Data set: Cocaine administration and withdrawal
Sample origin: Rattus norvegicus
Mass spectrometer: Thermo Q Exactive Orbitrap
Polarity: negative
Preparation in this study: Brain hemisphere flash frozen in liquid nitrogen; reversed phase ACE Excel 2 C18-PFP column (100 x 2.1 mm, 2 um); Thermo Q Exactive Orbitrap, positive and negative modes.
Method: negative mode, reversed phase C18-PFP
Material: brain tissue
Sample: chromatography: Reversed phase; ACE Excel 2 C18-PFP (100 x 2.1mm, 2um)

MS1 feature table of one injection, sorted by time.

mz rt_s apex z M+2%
707.6 343 1.1e4 - -
423.4 343 9.0e3 - -
399.1 343 6.7e3 - -
982.1 344 1.5e4 - -
231.2 344 1.4e4 - -
339.2 344 1.4e4 - -
764.5 344 8.1e3 - -
629.1 344 7.6e3 - -
805.0 344 7.4e3 - -
672.7 344 3.7e4 1 -
347.3 344 3.5e4 - -
677.1 344 3.0e4 - -
649.8 344 2.6e4 - -
300.5 344 2.3e4 - -
642.0 344 1.7e4 - -
286.4 344 1.7e4 - -
385.4 344 1.7e4 - -
598.1 344 1.2e4 - -
401.0 344 1.1e4 - -
461.5 344 1.0e4 - -
546.3 344 9.7e3 - -
158.1 344 6.9e3 - -
418.7 345 5.8e4 - -
337.4 345 1.4e4 - -
500.3 345 1.2e4 - -
358.2 345 9.6e3 - -
654.2 345 9.2e3 - -
472.2 345 6.4e3 - -
375.3 345 4.3e4 - -
324.8 345 4.0e4 - -
659.0 345 2.6e4 - -
681.9 345 2.0e4 1 -
312.5 345 1.4e4 - -
489.4 345 1.2e4 - -
636.5 345 9.6e3 - -
792.6 345 8.1e3 - -
349.2 345 5.2e4 - -
574.1 345 4.3e4 1 -
731.5 345 3.6e4 - -
543.8 345 3.2e4 - -
457.3 345 2.9e4 - -
275.3 345 2.4e4 - -
573.2 345 1.6e4 - -
585.1 345 1.3e4 - -
398.6 345 1.2e4 - -
652.2 345 1.1e4 - -
945.2 345 1.1e4 - -
705.9 345 8.2e3 - -
796.2 346 4.4e4 - -
643.6 346 2.2e4 - -
717.0 346 2.1e4 - -
542.4 346 1.8e4 - -
630.2 346 1.2e4 - -
818.5 346 1.0e4 - -
730.9 346 9.5e3 - -
854.1 346 8.6e3 - -
814.6 346 8.5e3 - -
380.1 346 8.0e3 - -
693.5 346 3.9e4 - -
680.8 346 2.9e4 - -
795.7 346 2.2e4 - -
807.3 346 1.9e4 - -
496.5 346 1.8e4 - -
584.2 346 1.7e4 - -
871.2 346 1.7e4 1 -
625.6 346 1.7e4 1 -
233.2 346 1.4e4 - -
709.2 346 1.1e4 - -
642.5 346 9.5e3 - -
802.8 346 6.6e3 - -
350.3 347 4.4e4 - -
383.2 347 2.9e4 - -
556.3 347 2.6e4 - -
396.2 347 2.3e4 - -
95.0 347 1.5e4 - -
684.2 347 1.3e4 - -
541.7 347 1.3e4 - -
504.5 347 1.1e4 - -
692.3 347 9.8e3 - -
499.4 347 9.4e3 - -
828.0 347 9.2e3 - -
521.7 347 8.7e3 - -
550.3 347 5.4e4 1 -
873.2 347 4.6e4 - -
659.7 347 4.0e4 - -
859.5 347 3.7e4 - -
351.3 347 3.4e4 - -
400.5 347 2.8e4 - -
371.2 347 2.7e4 - -
632.1 347 2.5e4 - -
690.7 347 2.5e4 - -
851.4 347 2.5e4 - -
952.1 347 2.5e4 - -
905.1 347 2.1e4 - -
273.3 347 1.9e4 - -
727.8 347 1.8e4 - -
895.1 347 1.8e4 - -
436.1 347 1.7e4 - -
999.6 347 1.5e4 - -
340.1 347 1.4e4 - -
928.3 347 1.3e4 1 -
207.2 347 1.1e4 - -
169.1 347 9.6e3 - -
806.2 347 9.3e3 - -
908.8 347 8.4e3 - -
405.3 347 4.9e4 - -
685.5 347 4.5e4 1 -
459.5 347 4.5e4 1 -
387.3 347 4.2e4 - -
554.2 347 4.1e4 - -
893.8 347 3.6e4 - -
329.3 347 3.4e4 - -
925.6 347 3.4e4 1 -
602.2 347 3.4e4 - -
435.1 347 3.4e4 - -
701.6 347 3.2e4 - -
271.4 347 3.2e4 - -
751.6 347 3.0e4 1 -
334.5 347 3.0e4 - -
706.9 347 2.9e4 1 -
373.2 347 2.7e4 - -
678.4 347 2.1e4 1 -
692.9 347 2.1e4 - -
942.0 347 2.0e4 - -
453.2 347 2.0e4 - -
698.8 347 1.9e4 - -
530.6 347 1.7e4 - -
313.1 347 1.6e4 - -
272.4 347 1.5e4 - -
850.7 347 1.2e4 - -
813.4 347 1.2e4 - -
296.1 347 1.1e4 - -
836.3 347 1.1e4 - -
189.1 347 8.5e3 - -
914.0 347 8.5e3 - -
676.8 348 3.2e4 - -
452.7 348 2.9e4 - -
752.0 348 2.9e4 1 -
927.6 348 2.3e4 - -
668.4 348 2.2e4 - -
903.4 348 2.2e4 - -
657.8 348 2.1e4 - -
491.3 348 2.0e4 - -
734.4 348 2.0e4 - -
243.3 348 1.9e4 - -
356.8 348 1.8e4 - -
708.4 348 1.5e4 - -
870.4 348 1.4e4 - -
950.2 348 1.3e4 - -
756.8 348 1.2e4 - -
947.5 348 1.2e4 - -
137.0 348 1.2e4 - -
805.1 348 9.4e3 - -
451.5 348 9.4e3 - -
308.5 348 9.3e3 - -
487.5 348 7.5e3 - -
966.1 348 7.1e3 - -
970.5 348 6.9e3 - -
529.5 348 6.8e3 - -
739.5 348 6.7e3 - -
780.8 348 6.5e3 - -
397.2 348 1.9e4 - -
912.3 348 1.7e4 - -
551.6 348 1.7e4 - -
411.1 348 1.6e4 - -
619.6 348 1.4e4 - -
933.3 348 1.3e4 - -
858.5 348 1.2e4 - -
828.6 348 1.2e4 - -
792.8 348 1.2e4 - -
93.0 348 1.1e4 - -
539.1 348 1.1e4 - -
920.3 348 9.3e3 - -
998.7 348 8.5e3 - -
503.6 348 7.5e3 - -
520.2 348 7.3e3 - -
353.2 349 2.1e4 - -
882.3 349 1.9e4 - -
730.5 349 1.6e4 - -
878.4 349 1.5e4 - -
932.1 349 1.2e4 - -
847.9 349 9.0e3 - -
764.7 349 8.3e3 - -
958.7 349 2.1e4 - -
689.5 349 2.1e4 - -
808.4 349 1.5e4 - -
714.5 349 1.3e4 - -
863.4 349 1.3e4 - -
145.0 349 1.3e4 - -
462.3 349 1.1e4 - -
769.5 349 9.6e3 - -
865.4 349 7.1e3 - -
860.5 349 2.5e4 - -
361.4 349 2.2e4 - -
515.3 349 1.6e4 - -
985.1 349 1.5e4 - -
583.3 349 1.3e4 - -
695.8 349 1.3e4 - -
844.3 349 1.2e4 - -
918.1 349 1.1e4 - -
